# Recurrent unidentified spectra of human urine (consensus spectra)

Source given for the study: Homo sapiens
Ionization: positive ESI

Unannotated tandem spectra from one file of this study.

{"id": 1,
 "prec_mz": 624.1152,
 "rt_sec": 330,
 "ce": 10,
 "masses": [53.940, 115.136, 153.053, 164.010, 188.811, 261.743, 267.001, 281.710, 356.213, 427.970, 429.061, 447.072, 449.895, 465.267, 469.131, 504.536, 573.753, 595.597, 600.729, 614.173],
 "heights": [3.4, 3.8, 3.1, 3.1, 3.8, 4.0, 4.0, 4.7, 4.2, 3.9, 100.0, 33.8, 4.2, 3.9, 3.5, 4.1, 3.5, 4.2, 3.5, 4.0]}

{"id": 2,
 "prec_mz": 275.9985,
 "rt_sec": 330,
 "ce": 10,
 "masses": [121.029, 134.060, 217.993, 232.008, 246.024, 248.003, 250.019, 252.018, 253.022, 264.009, 270.029, 271.032, 275.998],
 "heights": [1.0, 1.1, 1.1, 43.1, 0.9, 3.7, 33.3, 2.7, 9.6, 1.1, 3.8, 12.8, 100.0]}

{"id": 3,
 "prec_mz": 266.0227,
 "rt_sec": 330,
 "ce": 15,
 "masses": [134.061, 165.995, 186.053, 194.050, 205.990, 223.017, 224.001, 225.004, 241.027, 242.012, 248.996, 266.022],
 "heights": [2.1, 2.1, 3.1, 6.7, 2.9, 2.2, 100.0, 3.1, 50.7, 12.0, 14.0, 10.0]}

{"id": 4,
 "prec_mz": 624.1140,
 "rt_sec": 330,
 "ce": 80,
 "masses": [56.965, 121.029, 151.007, 169.017, 178.018, 179.002, 187.028, 190.018, 196.028, 197.012, 208.028, 215.023, 226.039, 244.049],
 "heights": [31.7, 2.7, 4.4, 13.1, 4.8, 35.4, 6.9, 4.6, 6.7, 100.0, 14.3, 24.8, 22.8, 3.5]}

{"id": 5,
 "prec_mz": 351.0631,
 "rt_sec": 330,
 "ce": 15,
 "masses": [56.003, 87.016, 114.067, 152.032, 175.037, 175.087, 199.022, 201.124, 222.020, 224.001, 241.028, 251.101, 252.017, 259.027, 266.023, 267.134, 270.028, 271.108, 290.922, 307.026, 310.013, 315.065],
 "heights": [3.3, 2.6, 4.0, 24.2, 6.8, 8.7, 4.8, 13.0, 100.0, 5.3, 3.2, 11.3, 2.9, 4.5, 58.3, 3.4, 2.7, 3.0, 2.6, 2.7, 17.6, 3.8]}

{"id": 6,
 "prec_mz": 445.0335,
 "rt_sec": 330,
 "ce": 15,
 "masses": [267.990, 357.054, 359.029, 375.064, 401.044, 429.089, 445.033],
 "heights": [3.1, 100.0, 2.2, 5.5, 7.2, 2.2, 23.2]}

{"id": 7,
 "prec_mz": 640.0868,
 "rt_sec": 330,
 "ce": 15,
 "masses": [218.042, 357.054, 373.043, 401.043, 444.028, 445.033],
 "heights": [5.7, 25.9, 3.3, 11.1, 3.7, 100.0]}

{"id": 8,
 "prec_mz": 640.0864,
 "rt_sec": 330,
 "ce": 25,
 "masses": [121.028, 218.042, 267.990, 357.053, 361.043, 373.047, 375.064, 401.043, 445.033],
 "heights": [2.2, 2.4, 2.6, 100.0, 2.7, 2.7, 10.7, 3.8, 7.2]}

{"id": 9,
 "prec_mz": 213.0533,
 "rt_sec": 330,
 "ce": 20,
 "masses": [125.985, 128.001, 128.996, 140.001, 142.016, 143.996, 144.012, 146.011, 154.016, 158.011, 160.027, 171.081, 172.065, 185.104, 187.008, 190.038, 190.076, 191.035, 195.077, 195.114, 208.086, 213.054],
 "heights": [5.8, 100.0, 4.8, 40.2, 33.2, 3.0, 3.8, 12.1, 2.4, 4.9, 4.0, 3.2, 17.9, 9.3, 2.8, 6.4, 31.5, 4.1, 3.7, 2.3, 3.3, 8.1]}

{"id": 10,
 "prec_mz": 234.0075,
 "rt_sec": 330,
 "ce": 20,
 "masses": [113.060, 163.028, 169.977, 179.002, 187.988, 188.074, 192.029, 192.993, 197.012, 208.028, 211.003, 215.023, 226.039, 234.006],
 "heights": [4.4, 2.3, 6.6, 6.0, 7.3, 2.7, 5.3, 6.1, 21.4, 41.7, 6.8, 7.0, 100.0, 3.3]}

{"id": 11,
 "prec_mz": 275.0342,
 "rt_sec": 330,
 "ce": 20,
 "masses": [134.060, 226.039, 231.012, 244.049, 249.023, 250.019, 252.018, 257.150, 270.029],
 "heights": [2.1, 22.9, 2.4, 27.8, 7.3, 3.0, 8.3, 3.0, 100.0]}

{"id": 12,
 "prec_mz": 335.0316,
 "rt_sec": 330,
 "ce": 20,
 "masses": [149.024, 204.114, 220.005, 222.020, 226.999, 232.109, 245.010, 250.015, 252.018, 268.026, 268.061, 270.029, 270.870, 288.880, 294.041, 312.051],
 "heights": [6.5, 5.3, 3.4, 3.8, 30.3, 2.3, 5.2, 100.0, 16.3, 11.4, 2.1, 15.7, 3.2, 5.6, 22.8, 7.7]}

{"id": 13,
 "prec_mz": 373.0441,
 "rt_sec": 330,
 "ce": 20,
 "masses": [197.081, 200.002, 223.018, 226.999, 244.026, 251.013, 269.021, 287.032, 316.028, 345.057, 371.034],
 "heights": [2.4, 2.5, 2.6, 2.0, 16.7, 5.1, 100.0, 3.4, 6.0, 8.4, 2.1]}

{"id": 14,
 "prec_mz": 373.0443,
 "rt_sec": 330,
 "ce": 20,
 "masses": [114.066, 121.029, 197.081, 197.092, 244.026, 269.021, 287.032, 294.041, 313.011, 355.071],
 "heights": [7.2, 3.0, 2.2, 3.0, 15.8, 100.0, 3.7, 3.0, 2.6, 2.0]}

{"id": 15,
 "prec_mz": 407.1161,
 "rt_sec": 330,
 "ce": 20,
 "masses": [121.029, 150.075, 213.123, 230.080, 231.084, 231.112, 270.029, 306.026, 310.177, 319.076, 319.095, 363.047, 381.045, 382.041, 398.995, 407.116],
 "heights": [2.9, 2.1, 8.3, 2.3, 100.0, 5.7, 2.3, 4.4, 4.9, 10.2, 2.7, 5.0, 2.4, 7.0, 2.4, 51.1]}

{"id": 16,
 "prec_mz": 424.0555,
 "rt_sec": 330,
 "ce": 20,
 "masses": [121.029, 178.225, 219.018, 234.009, 247.013, 248.092, 248.129, 252.019, 265.024, 270.029, 288.040, 296.045, 324.039, 324.105, 342.050, 352.034, 365.065, 370.045, 381.976, 386.077, 400.947, 424.058],
 "heights": [2.6, 3.9, 4.5, 3.5, 5.6, 5.9, 5.6, 4.5, 8.4, 78.0, 11.5, 4.9, 100.0, 2.6, 96.0, 25.2, 4.0, 21.2, 3.5, 2.2, 2.6, 2.5]}

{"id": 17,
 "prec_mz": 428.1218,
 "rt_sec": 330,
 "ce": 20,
 "masses": [53.970, 90.078, 125.031, 130.967, 131.961, 176.107, 178.224, 207.864, 231.929, 233.070, 251.081, 252.124, 270.029, 282.070, 294.030, 328.034, 337.673, 368.285, 374.932, 410.181, 425.664, 428.123],
 "heights": [5.0, 5.2, 6.9, 5.1, 5.1, 5.0, 8.5, 5.1, 5.3, 44.7, 12.3, 9.0, 6.0, 6.1, 5.1, 5.4, 4.7, 5.3, 4.2, 5.4, 5.1, 100.0]}

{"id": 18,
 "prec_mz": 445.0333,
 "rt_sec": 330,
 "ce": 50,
 "masses": [107.049, 111.044, 121.029, 134.060, 146.060, 166.979, 176.964, 177.995, 192.958, 193.990, 196.006, 205.990, 224.001, 238.016, 242.011, 268.990, 282.021, 287.000, 300.032, 326.011, 339.043, 344.022],
 "heights": [2.3, 2.9, 34.6, 100.0, 3.3, 19.1, 3.6, 6.1, 3.4, 2.8, 10.3, 11.8, 93.4, 2.1, 6.2, 4.9, 4.4, 2.9, 3.8, 11.3, 2.1, 2.2]}

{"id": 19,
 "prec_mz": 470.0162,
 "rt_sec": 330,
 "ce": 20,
 "masses": [121.028, 252.018, 270.028, 275.071, 293.081, 359.092, 382.034, 385.072, 403.082, 426.024, 429.061, 447.071, 470.014],
 "heights": [3.3, 5.8, 5.5, 2.5, 2.3, 6.0, 2.8, 5.5, 2.8, 35.1, 100.0, 31.6, 15.4]}

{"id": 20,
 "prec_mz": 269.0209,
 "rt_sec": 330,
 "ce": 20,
 "masses": [121.029, 134.060, 146.984, 164.995, 168.993, 180.993, 187.004, 199.003, 208.988, 209.133, 211.999, 213.128, 226.015, 226.999, 227.144, 241.086, 244.026, 245.010, 251.180, 251.994, 269.021],
 "heights": [3.1, 4.4, 5.3, 2.7, 21.7, 7.9, 24.3, 4.2, 4.8, 3.3, 2.2, 2.7, 13.5, 72.8, 3.7, 2.4, 100.0, 20.2, 2.1, 2.6, 8.5]}

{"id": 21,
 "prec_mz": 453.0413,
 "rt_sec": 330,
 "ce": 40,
 "masses": [121.029, 134.060, 178.050, 217.993, 218.977, 232.008, 248.003, 250.019, 262.019, 272.003, 275.998, 277.068, 320.003, 333.035, 334.020, 338.014, 338.998, 351.046, 352.030, 365.062, 370.040, 396.020],
 "heights": [100.0, 43.1, 4.7, 17.8, 6.4, 41.0, 5.2, 51.0, 7.2, 3.7, 14.5, 3.3, 3.5, 3.3, 2.7, 26.5, 7.0, 70.0, 43.8, 3.3, 15.6, 5.1]}

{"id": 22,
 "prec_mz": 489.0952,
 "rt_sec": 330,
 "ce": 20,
 "masses": [55.023, 61.902, 66.995, 178.225, 233.972, 252.018, 270.029, 270.989, 277.307, 294.041, 312.052, 350.375, 359.092, 360.052, 377.105, 385.070, 404.047, 428.078, 429.061, 445.105, 447.072, 448.034],
 "heights": [2.3, 2.2, 2.2, 3.4, 2.2, 4.4, 3.5, 2.5, 2.2, 16.0, 5.4, 2.5, 3.7, 40.5, 2.2, 4.0, 8.5, 2.5, 100.0, 4.6, 30.0, 2.9]}

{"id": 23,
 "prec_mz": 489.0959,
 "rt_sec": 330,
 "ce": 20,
 "masses": [57.917, 138.072, 178.225, 252.003, 252.018, 262.854, 262.871, 288.189, 294.041, 304.318, 312.052, 313.069, 313.120, 353.798, 360.053, 385.075, 402.464, 404.046, 418.993, 429.061, 444.688, 447.072],
 "heights": [4.0, 4.3, 6.7, 4.3, 5.1, 4.0, 4.8, 4.0, 6.2, 4.4, 5.3, 6.7, 5.8, 4.5, 16.3, 4.9, 4.4, 6.0, 5.1, 100.0, 4.2, 37.0]}

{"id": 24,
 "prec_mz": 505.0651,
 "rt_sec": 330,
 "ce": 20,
 "masses": [114.066, 115.069, 121.028, 158.876, 232.051, 247.111, 266.022, 267.990, 284.092, 302.287, 310.012, 310.071, 328.082, 357.053, 373.041, 375.063, 391.125, 392.129, 401.043, 421.274, 426.104, 445.033],
 "heights": [28.4, 6.9, 4.8, 3.2, 3.2, 3.7, 13.8, 4.7, 6.5, 3.2, 7.5, 11.1, 21.9, 100.0, 5.5, 4.1, 7.0, 12.4, 10.5, 3.3, 6.2, 38.2]}

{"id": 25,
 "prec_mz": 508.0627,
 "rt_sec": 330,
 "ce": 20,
 "masses": [169.061, 241.050, 269.021, 269.081, 313.072, 313.106, 331.082, 360.052, 361.052, 378.063, 404.044, 426.510, 428.063, 448.032],
 "heights": [40.4, 4.5, 9.7, 2.6, 25.1, 3.0, 8.2, 100.0, 2.4, 8.8, 16.9, 2.9, 2.4, 15.4]}

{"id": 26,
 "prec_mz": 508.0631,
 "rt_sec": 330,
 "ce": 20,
 "masses": [85.023, 86.094, 103.924, 178.227, 196.061, 201.992, 269.021, 272.046, 279.051, 302.018, 313.071, 346.062, 360.052, 363.325, 378.063, 400.122, 404.043, 412.868, 448.032, 451.253, 453.973, 465.352],
 "heights": [2.2, 2.3, 3.0, 4.0, 3.0, 2.4, 5.3, 2.4, 2.3, 2.8, 2.9, 2.3, 100.0, 2.2, 12.4, 2.7, 20.9, 2.9, 15.3, 2.5, 2.3, 2.5]}

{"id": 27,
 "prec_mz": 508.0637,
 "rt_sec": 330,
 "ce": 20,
 "masses": [269.021, 360.052, 378.062, 404.044, 448.032],
 "heights": [7.5, 100.0, 10.0, 14.6, 13.5]}

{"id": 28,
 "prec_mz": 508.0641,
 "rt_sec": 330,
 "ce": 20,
 "masses": [121.029, 269.021, 359.054, 360.052, 378.061, 404.044, 410.007, 411.005, 419.511, 420.011, 448.031],
 "heights": [2.6, 8.1, 2.8, 100.0, 9.2, 14.2, 2.3, 4.1, 6.0, 2.3, 13.8]}

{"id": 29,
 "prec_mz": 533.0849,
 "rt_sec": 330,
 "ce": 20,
 "masses": [218.042, 253.038, 253.116, 293.043, 294.041, 303.095, 312.052, 337.033, 338.030, 399.690, 428.079, 445.104, 489.095],
 "heights": [2.1, 2.3, 2.9, 6.0, 100.0, 2.2, 14.4, 5.2, 35.7, 2.2, 4.8, 7.2, 2.3]}

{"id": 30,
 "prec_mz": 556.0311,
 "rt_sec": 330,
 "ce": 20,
 "masses": [178.225, 244.026, 268.023, 269.021, 287.031, 313.010, 313.071, 313.973, 331.021, 331.082, 361.069, 370.036, 372.052, 388.047, 390.063, 416.043, 432.038, 434.053, 435.026, 458.021, 495.999, 514.011],
 "heights": [4.4, 3.4, 4.5, 75.7, 2.2, 8.3, 10.4, 3.2, 7.1, 3.5, 5.9, 5.4, 100.0, 8.9, 4.4, 10.2, 2.8, 14.2, 4.2, 2.8, 16.8, 2.7]}

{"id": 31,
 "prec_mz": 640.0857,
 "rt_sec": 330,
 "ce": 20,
 "masses": [53.991, 64.974, 122.004, 163.167, 216.027, 218.042, 257.896, 272.030, 335.196, 357.054, 360.070, 372.041, 373.045, 375.063, 395.920, 401.043, 440.835, 445.033, 514.816, 541.109, 559.721, 594.281],
 "heights": [2.7, 2.4, 2.8, 3.0, 3.0, 7.1, 2.7, 2.6, 2.9, 100.0, 4.0, 4.0, 6.2, 5.4, 3.0, 15.0, 2.7, 49.6, 2.5, 3.0, 2.7, 3.2]}

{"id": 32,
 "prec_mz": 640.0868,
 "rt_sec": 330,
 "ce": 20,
 "masses": [67.924, 81.967, 133.978, 195.234, 198.014, 218.043, 267.991, 297.221, 309.333, 357.054, 372.042, 373.043, 375.065, 401.043, 427.025, 445.034, 481.317, 552.167],
 "heights": [2.8, 2.6, 2.6, 2.7, 2.0, 2.4, 2.9, 2.7, 2.6, 100.0, 3.4, 2.8, 6.0, 12.2, 3.0, 47.6, 2.7, 2.8]}

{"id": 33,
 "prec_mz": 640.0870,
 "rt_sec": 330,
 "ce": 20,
 "masses": [52.896, 83.920, 218.043, 242.014, 266.051, 267.992, 281.988, 348.733, 352.276, 357.054, 360.043, 368.288, 373.045, 375.064, 401.044, 427.023, 445.033, 458.684, 487.348, 518.249, 608.708],
 "heights": [2.5, 2.7, 3.3, 2.7, 2.1, 3.3, 2.8, 2.8, 2.3, 100.0, 3.4, 2.7, 4.7, 6.0, 13.9, 3.6, 56.5, 2.8, 3.1, 2.6, 3.2]}

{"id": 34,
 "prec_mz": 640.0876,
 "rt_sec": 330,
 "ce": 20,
 "masses": [84.005, 142.928, 218.043, 223.152, 253.788, 267.991, 313.161, 352.722, 357.028, 357.054, 362.161, 372.040, 373.044, 375.065, 386.689, 401.044, 427.024, 445.034, 464.495, 558.441, 593.660],
 "heights": [2.2, 2.1, 5.1, 2.2, 2.1, 3.1, 2.3, 2.2, 3.3, 100.0, 2.1, 2.3, 3.8, 4.0, 2.1, 12.8, 2.8, 47.9, 2.5, 2.1, 2.1]}

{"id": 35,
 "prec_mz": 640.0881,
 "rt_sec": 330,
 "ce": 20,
 "masses": [203.768, 218.042, 246.208, 250.232, 283.341, 357.054, 357.080, 360.096, 373.044, 375.064, 388.013, 397.474, 401.044, 421.315, 423.013, 445.034, 457.961, 523.734],
 "heights": [3.1, 5.8, 3.1, 2.4, 3.3, 100.0, 3.2, 3.2, 7.4, 3.9, 4.2, 2.8, 12.1, 3.2, 3.6, 55.5, 2.7, 3.2]}

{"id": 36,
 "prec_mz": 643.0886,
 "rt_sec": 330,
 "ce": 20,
 "masses": [145.074, 161.867, 178.230, 218.043, 219.046, 232.895, 236.862, 245.921, 265.093, 312.234, 359.055, 360.052, 378.061, 403.045, 404.044, 448.033, 459.834, 505.613, 517.084, 534.756],
 "heights": [3.4, 2.3, 5.2, 7.0, 3.7, 3.5, 3.2, 3.0, 2.9, 3.4, 5.9, 100.0, 6.0, 4.4, 21.2, 19.0, 2.9, 3.6, 3.7, 3.0]}

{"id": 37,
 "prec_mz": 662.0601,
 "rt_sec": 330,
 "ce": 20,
 "masses": [88.088, 218.042, 228.069, 240.023, 402.467, 422.018, 423.019, 429.934, 466.507, 467.014, 480.825, 492.742, 650.538, 662.060],
 "heights": [5.8, 26.1, 4.2, 6.2, 5.7, 7.7, 6.5, 5.6, 6.1, 27.3, 6.0, 6.1, 5.4, 100.0]}

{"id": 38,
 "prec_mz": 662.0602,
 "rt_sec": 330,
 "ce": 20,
 "masses": [85.116, 115.005, 120.998, 147.842, 178.228, 182.074, 182.166, 195.925, 196.925, 207.244, 218.042, 219.238, 235.838, 306.984, 370.881, 382.817, 423.020, 467.015, 479.687, 662.061],
 "heights": [2.8, 4.9, 5.4, 2.9, 7.8, 4.3, 5.7, 5.3, 4.3, 4.3, 21.2, 5.4, 3.6, 4.8, 5.2, 4.5, 7.3, 15.6, 5.0, 100.0]}

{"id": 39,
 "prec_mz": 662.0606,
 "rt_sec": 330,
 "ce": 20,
 "masses": [75.928, 161.181, 178.227, 218.042, 240.025, 358.802, 398.961, 402.813, 423.018, 428.984, 430.516, 466.508, 467.013, 469.391, 477.357, 528.203, 538.634, 638.835, 662.062],
 "heights": [5.5, 5.5, 12.4, 29.3, 11.1, 6.1, 5.8, 6.5, 8.5, 6.5, 6.1, 5.4, 14.2, 5.9, 6.1, 5.5, 5.8, 6.0, 100.0]}

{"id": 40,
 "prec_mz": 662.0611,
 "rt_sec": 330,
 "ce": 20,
 "masses": [69.077, 178.230, 218.042, 240.024, 297.826, 301.683, 303.095, 321.103, 386.920, 406.135, 410.881, 423.022, 466.043, 466.872, 467.013, 468.018, 485.019, 521.208, 561.718, 565.022, 574.750, 662.061],
 "heights": [4.4, 8.5, 26.3, 10.2, 5.2, 3.0, 11.3, 3.8, 4.9, 4.9, 5.4, 8.9, 4.7, 5.3, 13.9, 5.8, 6.5, 4.7, 5.2, 6.4, 5.0, 100.0]}

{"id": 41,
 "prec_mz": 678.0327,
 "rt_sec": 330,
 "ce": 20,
 "masses": [50.921, 52.014, 165.826, 218.042, 240.025, 247.800, 262.914, 460.361, 482.979, 500.990, 511.805, 519.000, 574.714, 581.011, 648.878, 678.033],
 "heights": [6.8, 4.2, 5.4, 30.9, 13.9, 6.7, 6.3, 7.4, 11.7, 47.0, 7.0, 15.3, 6.1, 7.2, 7.7, 100.0]}

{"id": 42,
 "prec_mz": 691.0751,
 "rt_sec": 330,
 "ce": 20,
 "masses": [128.111, 196.060, 218.042, 240.024, 260.215, 267.833, 273.861, 318.979, 377.268, 412.085, 416.065, 434.075, 457.051, 476.697, 495.471, 495.974, 496.022, 496.469, 536.562, 593.496],
 "heights": [2.8, 3.4, 17.1, 6.5, 3.2, 3.2, 3.1, 3.2, 3.1, 3.1, 77.2, 6.7, 3.0, 3.3, 4.4, 4.8, 100.0, 4.4, 3.2, 3.7]}

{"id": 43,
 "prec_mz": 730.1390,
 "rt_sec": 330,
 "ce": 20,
 "masses": [55.062, 61.891, 115.137, 123.149, 178.227, 191.017, 218.042, 252.237, 262.325, 294.028, 303.096, 340.034, 350.019, 358.045, 359.055, 377.066, 410.040, 428.051, 449.122, 533.282, 543.471, 720.911],
 "heights": [4.4, 4.3, 4.2, 4.7, 7.2, 3.9, 9.2, 4.4, 3.7, 13.5, 4.2, 23.1, 10.0, 9.2, 100.0, 21.5, 75.6, 11.4, 4.3, 4.8, 3.7, 4.6]}

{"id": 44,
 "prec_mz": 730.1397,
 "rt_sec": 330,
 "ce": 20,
 "masses": [218.042, 234.008, 239.805, 240.024, 252.017, 279.789, 294.028, 312.040, 340.034, 350.019, 353.849, 358.046, 359.055, 368.029, 377.066, 392.030, 410.039, 428.049, 429.063, 535.087, 550.641, 712.291],
 "heights": [11.7, 3.4, 2.7, 7.5, 2.9, 2.9, 15.2, 5.9, 18.8, 13.1, 2.7, 12.2, 100.0, 4.3, 27.8, 5.3, 81.2, 16.7, 3.4, 5.3, 2.7, 2.9]}

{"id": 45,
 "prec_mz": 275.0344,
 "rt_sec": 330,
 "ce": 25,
 "masses": [101.023, 129.055, 130.050, 134.060, 147.077, 197.013, 197.116, 208.029, 215.023, 226.039, 231.012, 244.050, 249.023, 249.055, 252.018, 257.150, 258.065, 267.066, 270.029],
 "heights": [2.1, 2.4, 3.5, 4.4, 2.1, 4.2, 2.5, 3.7, 11.0, 72.9, 2.4, 86.9, 5.1, 3.1, 10.0, 4.1, 2.5, 2.7, 100.0]}

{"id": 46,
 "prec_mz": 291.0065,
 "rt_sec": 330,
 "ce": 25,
 "masses": [85.029, 121.029, 134.060, 168.102, 169.105, 180.994, 204.113, 205.990, 224.001, 226.999, 227.071, 238.016, 242.011, 247.016, 250.016],
 "heights": [2.5, 2.2, 2.9, 6.2, 2.9, 2.3, 2.0, 5.7, 100.0, 6.3, 5.1, 2.1, 3.3, 9.1, 4.0]}

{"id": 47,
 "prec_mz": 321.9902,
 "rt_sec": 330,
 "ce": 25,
 "masses": [121.027, 182.996, 194.997, 201.006, 205.001, 208.027, 219.017, 226.038, 237.028, 242.033, 243.028, 244.049, 252.018, 253.021, 260.044, 261.039, 270.028, 271.032, 280.963, 298.974, 299.977, 316.985],
 "heights": [18.9, 6.1, 4.2, 28.8, 5.8, 4.4, 100.0, 21.9, 20.7, 5.5, 9.6, 5.1, 33.2, 4.9, 7.7, 15.8, 57.3, 8.0, 12.8, 84.4, 3.2, 12.4]}

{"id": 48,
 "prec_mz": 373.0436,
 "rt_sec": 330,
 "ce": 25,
 "masses": [114.066, 121.029, 134.060, 146.984, 178.227, 179.082, 197.080, 197.092, 226.015, 226.999, 244.026, 252.018, 269.021, 270.006, 270.029, 287.031, 288.019, 304.988, 355.027],
 "heights": [2.6, 7.8, 6.4, 2.0, 3.5, 2.4, 10.6, 7.6, 8.7, 9.2, 57.5, 7.6, 100.0, 3.2, 5.5, 4.4, 2.2, 2.2, 3.5]}

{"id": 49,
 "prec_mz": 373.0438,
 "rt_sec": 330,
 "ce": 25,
 "masses": [89.060, 114.067, 118.934, 121.029, 148.092, 151.039, 179.034, 181.097, 196.098, 197.092, 226.015, 226.999, 244.026, 245.011, 252.018, 269.021, 270.005, 270.029, 276.089, 289.008, 345.014, 373.048],
 "heights": [3.0, 3.1, 3.1, 23.6, 2.8, 3.0, 3.1, 4.3, 3.6, 3.4, 11.3, 8.6, 68.9, 3.6, 10.7, 100.0, 3.6, 8.4, 2.8, 3.5, 3.8, 5.2]}

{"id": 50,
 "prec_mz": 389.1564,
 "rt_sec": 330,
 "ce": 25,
 "masses": [121.029, 134.060, 141.018, 177.102, 178.230, 189.020, 195.113, 213.055, 213.074, 213.124, 214.108, 239.035, 252.019, 256.012, 270.030, 285.052, 303.063, 314.067, 363.124, 375.041, 389.153],
 "heights": [5.8, 2.9, 4.8, 2.1, 3.0, 2.1, 5.0, 13.3, 12.6, 100.0, 3.6, 5.1, 8.1, 14.8, 3.7, 7.9, 2.6, 2.5, 2.3, 2.1, 9.1]}

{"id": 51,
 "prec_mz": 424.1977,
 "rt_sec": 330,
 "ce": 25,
 "masses": [86.096, 133.005, 150.191, 171.065, 213.124, 214.060, 230.118, 231.069, 248.056, 248.092, 248.129, 248.165, 249.074, 253.958, 266.937, 321.000, 330.391, 339.009, 348.940, 363.966, 381.977, 424.197],
 "heights": [1.5, 1.7, 1.5, 1.5, 1.5, 1.6, 1.6, 1.8, 1.8, 7.8, 5.5, 47.3, 5.0, 2.3, 2.0, 10.3, 1.5, 1.7, 1.6, 1.7, 2.7, 100.0]}

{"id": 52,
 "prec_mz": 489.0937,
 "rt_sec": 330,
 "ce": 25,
 "masses": [114.955, 153.925, 160.797, 209.127, 234.008, 252.019, 270.029, 294.041, 295.730, 303.095, 307.007, 313.134, 359.092, 360.052, 366.221, 377.103, 385.072, 403.083, 429.061, 447.070, 466.217, 473.510],
 "heights": [4.0, 4.2, 4.1, 4.3, 6.6, 42.9, 20.7, 14.8, 4.0, 5.1, 3.9, 5.5, 20.8, 19.0, 4.7, 5.6, 17.8, 5.9, 100.0, 23.2, 3.8, 3.9]}

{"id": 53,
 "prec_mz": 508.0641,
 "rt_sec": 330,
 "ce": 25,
 "masses": [117.085, 121.029, 130.051, 159.857, 161.880, 178.215, 213.922, 241.031, 241.049, 243.781, 269.021, 293.073, 294.043, 323.664, 340.069, 360.052, 378.063, 392.130, 394.236, 404.046, 410.505, 504.211],
 "heights": [7.9, 9.9, 3.6, 3.3, 3.1, 5.6, 2.0, 3.3, 3.2, 3.2, 9.5, 2.9, 3.2, 3.3, 3.2, 100.0, 14.9, 3.0, 3.1, 4.1, 4.4, 2.1]}

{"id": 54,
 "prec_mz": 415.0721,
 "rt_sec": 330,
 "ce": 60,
 "masses": [65.039, 107.049, 111.044, 121.029, 134.060, 140.016, 173.039, 194.039, 196.055, 197.012, 198.034, 211.066, 212.050, 216.045, 223.066, 230.060, 249.070, 288.081, 292.076, 327.092],
 "heights": [2.3, 2.5, 4.1, 10.2, 7.5, 2.0, 4.1, 4.9, 5.2, 2.9, 4.7, 6.8, 67.2, 18.0, 3.2, 2.1, 2.5, 7.8, 10.2, 100.0]}

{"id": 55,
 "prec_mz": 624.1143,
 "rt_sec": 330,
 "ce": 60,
 "masses": [56.965, 179.002, 187.028, 190.018, 197.012, 199.028, 208.028, 214.039, 215.023, 226.039, 229.039, 231.018, 233.033, 238.039, 244.049, 249.055, 258.065, 267.065, 270.029],
 "heights": [5.6, 2.5, 3.6, 4.0, 31.2, 3.0, 11.6, 2.9, 86.4, 90.5, 2.5, 2.5, 3.5, 3.4, 100.0, 3.6, 2.1, 3.1, 19.1]}

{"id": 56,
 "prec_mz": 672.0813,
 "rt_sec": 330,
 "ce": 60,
 "masses": [56.965, 121.029, 187.028, 197.012, 199.028, 208.028, 214.038, 215.023, 226.039, 229.038, 231.017, 233.033, 238.039, 244.049, 249.055, 252.018, 254.034, 256.050, 267.065, 270.029, 270.065, 288.039],
 "heights": [4.5, 3.4, 3.5, 27.9, 2.5, 8.2, 3.3, 82.8, 75.6, 2.6, 2.1, 3.5, 6.4, 100.0, 2.3, 2.6, 3.1, 10.4, 2.1, 22.0, 2.1, 2.9]}

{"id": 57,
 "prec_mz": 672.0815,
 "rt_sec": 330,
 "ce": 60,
 "masses": [56.965, 121.029, 169.018, 179.002, 190.018, 197.012, 208.028, 215.023, 220.028, 226.039, 238.039, 244.049, 252.018, 256.049, 270.029],
 "heights": [5.0, 2.7, 2.1, 18.5, 4.6, 68.6, 45.4, 22.6, 2.5, 100.0, 8.8, 19.4, 11.8, 3.2, 9.5]}

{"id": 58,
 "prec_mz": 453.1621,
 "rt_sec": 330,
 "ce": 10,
 "masses": [277.130, 453.162],
 "heights": [14.7, 100.0]}

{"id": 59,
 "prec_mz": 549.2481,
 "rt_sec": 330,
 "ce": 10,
 "masses": [65.090, 88.037, 136.867, 148.145, 178.228, 185.963, 216.128, 232.045, 235.130, 264.021, 351.021, 399.188, 450.181, 452.508, 502.703, 549.247],
 "heights": [1.4, 0.9, 1.7, 1.4, 2.2, 1.6, 1.7, 1.7, 1.9, 1.5, 1.6, 2.8, 1.6, 1.2, 1.6, 100.0]}

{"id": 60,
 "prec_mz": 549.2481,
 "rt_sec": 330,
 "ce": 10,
 "masses": [55.080, 68.901, 146.033, 178.227, 190.958, 212.233, 222.922, 229.119, 267.041, 326.248, 399.189, 473.464, 504.747, 549.248],
 "heights": [1.2, 1.2, 2.5, 7.5, 1.8, 2.3, 1.8, 2.1, 2.1, 1.9, 4.1, 2.1, 2.1, 100.0]}
